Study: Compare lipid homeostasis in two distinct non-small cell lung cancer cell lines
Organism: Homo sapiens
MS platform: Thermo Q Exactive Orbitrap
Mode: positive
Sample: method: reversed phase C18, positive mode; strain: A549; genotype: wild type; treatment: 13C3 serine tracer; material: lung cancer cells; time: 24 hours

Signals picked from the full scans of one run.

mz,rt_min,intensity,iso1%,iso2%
388.354,10.76,1.5e6,30,-
663.638,10.76,1.4e6,39,-
705.590,10.76,1.3e6,58,-
742.656,10.76,5.9e5,47,-
854.574,10.76,5.2e5,-,-
796.584,10.76,3.6e5,-,-
939.470,10.76,3.3e5,51,-
993.503,10.76,2.6e5,-,-
512.399,10.76,2.5e5,-,-
1466.058,10.76,2.4e5,-,-
963.471,10.76,2.0e5,-,-
665.597,10.78,1.2e6,35,-
776.579,10.78,1.1e6,-,-
1263.829,10.78,8.0e5,67,59
793.540,10.78,7.4e5,-,-
882.760,10.78,6.3e5,41,-
800.581,10.78,3.4e5,-,-
698.592,10.78,3.4e5,-,-
1488.040,10.78,2.8e5,-,-
366.139,10.78,2.2e5,-,-
788.586,10.79,1.5e6,50,18
596.244,10.79,1.3e6,24,-
340.004,10.79,6.5e5,-,-
899.564,10.79,5.6e5,56,-
575.358,10.79,5.2e5,-,-
906.515,10.79,4.5e5,-,-
414.429,10.79,4.0e5,-,-
239.236,10.79,3.8e5,-,-
943.528,10.79,3.7e5,-,-
611.539,10.81,1.4e6,41,-
805.543,10.81,1.2e6,-,-
781.499,10.81,1.2e6,-,-
921.545,10.81,9.6e5,62,-
783.496,10.81,7.7e5,-,-
893.551,10.81,5.2e5,76,-
650.510,10.81,4.9e5,-,-
871.569,10.81,4.8e5,56,-
568.469,10.81,4.3e5,-,-
875.498,10.81,3.4e5,-,-
692.463,10.81,3.0e5,-,-
916.589,10.81,2.9e5,-,-
360.362,10.81,2.8e5,-,-
707.602,10.81,2.6e5,-,-
799.565,10.81,2.3e5,-,-
857.504,10.81,2.1e5,-,-
853.725,10.81,2.0e5,-,-
546.487,10.82,2.2e6,-,-
739.519,10.82,1.1e6,-,-
881.756,10.82,1.0e6,-,-
695.442,10.82,3.6e5,-,-
1028.791,10.82,3.3e5,-,-
708.551,10.82,2.2e5,-,-
793.496,10.83,2.3e6,57,13
828.536,10.83,1.5e6,48,-
767.565,10.83,6.5e5,-,-
1046.659,10.83,6.3e5,59,47
1024.677,10.83,4.1e5,62,-
679.448,10.83,4.1e5,-,-
836.523,10.83,4.0e5,-,-
801.537,10.83,3.2e5,-,-
377.267,10.83,2.1e5,-,-
749.532,10.85,1.8e6,44,-
712.526,10.85,1.4e6,43,-
671.608,10.85,6.2e5,51,-
690.446,10.85,3.9e5,-,-
734.507,10.85,3.6e5,-,-
656.508,10.85,3.2e5,-,-
954.597,10.85,3.0e5,-,-
741.522,10.85,2.4e5,-,-
907.528,10.86,2.7e6,47,-
469.364,10.86,1.6e6,39,-
668.464,10.86,1.4e6,43,-
547.490,10.86,7.1e5,-,-
777.536,10.86,5.9e5,-,-
722.510,10.86,5.1e5,-,-
811.480,10.86,4.3e5,-,-
965.487,10.86,3.2e5,59,-
952.587,10.86,2.9e5,-,-
842.554,10.86,2.8e5,-,-
598.486,10.86,2.6e5,-,-
570.403,10.86,2.3e5,-,-
819.558,10.88,2.6e6,57,-
699.540,10.88,1.8e6,60,-
808.507,10.88,1.5e6,-,-
784.463,10.88,9.2e5,-,-
750.503,10.88,8.2e5,-,-
932.613,10.88,6.6e5,-,-
742.477,10.88,6.2e5,-,-
637.306,10.88,5.6e5,-,-
816.532,10.88,5.4e5,-,-
901.514,10.88,4.2e5,-,-
925.795,10.88,3.7e5,-,-
303.216,10.88,3.4e5,-,-
581.308,10.88,2.9e5,-,-
788.520,10.89,1.9e6,-,-
880.591,10.89,1.7e6,62,-
955.527,10.89,1.6e6,46,-
763.569,10.89,6.6e5,-,-
688.526,10.89,4.3e5,-,-
875.563,10.89,3.6e5,-,-
1068.620,10.89,2.6e5,-,-
897.880,10.89,2.3e5,-,-
237.079,10.89,2.0e5,-,-
928.590,10.91,2.9e6,51,-
721.582,10.91,1.0e6,59,-
717.525,10.91,7.9e5,-,-
729.597,10.91,6.2e5,-,-
1772.101,10.91,5.6e5,102,-
989.486,10.91,3.8e5,-,-
769.674,10.91,2.5e5,-,-
427.377,10.92,1.3e6,-,-
1841.068,10.92,8.0e5,69,-
878.808,10.92,8.0e5,-,-
881.825,10.92,5.7e5,-,-
449.359,10.92,5.5e5,-,-
889.853,10.92,4.7e5,-,-
536.503,10.92,3.8e5,-,-
774.565,10.92,3.5e5,-,-
850.781,10.92,3.0e5,-,-
226.042,10.92,2.9e5,-,-
1465.055,10.92,2.8e5,-,-
852.536,10.92,2.3e5,-,-
603.291,10.93,1.6e6,27,-
946.611,10.93,1.3e6,40,-
869.553,10.93,1.3e6,57,-
1818.081,10.93,1.0e6,123,110
802.595,10.93,9.8e5,75,-
924.269,10.93,8.3e5,74,82
906.535,10.93,7.0e5,113,-
458.391,10.93,6.9e5,-,-
893.867,10.93,5.3e5,-,-
935.828,10.93,4.6e5,-,-
565.313,10.93,3.5e5,-,-
933.821,10.93,3.3e5,66,-
448.349,10.93,3.1e5,-,-
265.252,10.93,2.6e5,-,-
329.004,10.93,2.4e5,-,-
411.346,10.93,2.3e5,-,-
662.474,10.95,1.1e6,38,-
269.226,10.95,7.3e5,-,-
361.273,10.95,6.7e5,-,-
736.584,10.95,6.0e5,-,-
1652.092,10.95,5.5e5,114,-
663.452,10.95,4.6e5,-,-
1650.083,10.95,4.1e5,-,-
764.573,10.95,3.9e5,-,-
1487.036,10.95,3.7e5,-,-
549.381,10.95,3.4e5,-,-
888.849,10.95,3.3e5,-,-
933.617,10.95,3.1e5,-,-
937.834,10.95,2.9e5,-,-
559.493,10.95,2.9e5,-,-
918.605,10.95,2.6e5,-,-
676.527,10.96,7.2e5,-,-
854.552,10.96,7.1e5,58,-
531.461,10.96,6.9e5,-,-
824.578,10.96,4.6e5,-,-
1675.079,10.96,3.9e5,-,-
890.857,10.96,3.7e5,-,-
931.814,10.96,2.7e5,-,-
760.548,10.96,2.5e5,-,-
719.568,10.98,1.9e6,38,-
398.341,10.98,1.1e6,-,-
667.561,10.98,1.0e6,45,-
891.576,10.98,9.4e5,-,-
999.870,10.98,8.0e5,61,-
271.312,10.98,7.7e5,-,-
594.484,10.98,6.4e5,-,-
679.447,10.98,4.2e5,-,-
775.570,10.98,3.4e5,-,-
892.864,10.98,3.4e5,-,-
734.566,10.98,3.1e5,-,-
884.837,10.98,2.7e5,-,-
1028.791,10.98,2.4e5,-,-
1460.857,10.98,2.3e5,-,-
548.494,10.98,2.0e5,-,-
674.583,10.99,2.9e6,-,-
531.547,10.99,2.4e6,31,-
692.592,10.99,2.4e6,-,-
535.366,10.99,1.1e6,46,-
495.526,10.99,6.3e5,-,-
512.531,10.99,6.0e5,-,-
1602.138,10.99,4.9e5,-,-
727.573,10.99,3.9e5,-,-
477.395,10.99,3.8e5,-,-
572.488,10.99,3.6e5,-,-
329.156,10.99,2.8e5,-,-
952.822,10.99,2.3e5,-,-
1408.176,11.01,1.1e6,95,-
875.564,11.01,7.7e5,-,-
433.298,11.01,6.4e5,-,-
601.485,11.01,6.2e5,-,-
423.295,11.01,2.6e5,-,-
551.502,11.01,2.2e5,-,-
897.545,11.02,1.7e6,57,-
926.814,11.02,4.3e5,-,-
499.435,11.03,2.2e6,-,-
716.521,11.03,2.0e6,-,-
800.519,11.03,1.7e6,63,-
828.552,11.03,8.4e5,-,-
